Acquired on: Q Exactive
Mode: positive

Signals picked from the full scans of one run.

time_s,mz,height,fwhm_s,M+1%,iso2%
91,184.069,1.6e5,23,-,-
91,886.629,1.5e5,12,-,-
91,263.684,1.5e5,15,-,-
91,722.510,1.5e5,14,-,-
91,92.844,1.4e5,12,-,-
91,764.558,1.4e5,15,-,-
91,846.599,1.4e5,15,67,-
91,190.050,1.4e5,23,-,-
91,890.661,1.4e5,20,-,-
91,703.546,1.3e5,8,-,-
91,674.286,1.3e5,11,-,-
91,712.526,1.2e5,11,-,-
91,371.101,1.2e5,17,-,-
91,85.174,1.1e5,15,-,-
91,95.175,1.1e5,14,-,-
91,93.068,1.1e5,15,-,-
91,82.731,1.0e5,15,-,-
91,85.842,1.0e5,17,-,-
91,818.569,9.7e4,21,-,-
91,80.502,9.3e4,14,-,-
91,87.846,9.1e4,17,-,-
91,85.505,8.8e4,11,-,-
91,82.727,8.6e4,17,-,-
91,717.590,8.6e4,27,-,-
91,83.616,8.6e4,15,-,-
91,79.952,8.5e4,12,-,-
91,87.839,8.5e4,8,-,-
91,94.951,8.4e4,9,-,-
91,482.405,8.4e4,26,-,-
91,868.677,8.0e4,11,-,-
91,86.066,7.5e4,14,-,-
91,95.399,7.2e4,8,-,-
91,297.082,6.9e4,12,-,-
91,777.230,6.9e4,8,-,-
92,87.175,3.9e5,15,-,-
92,87.734,3.9e5,14,-,-
92,84.396,3.8e5,12,-,-
92,87.063,3.3e5,14,-,-
92,690.541,3.2e5,20,33,-
92,88.512,3.1e5,15,-,-
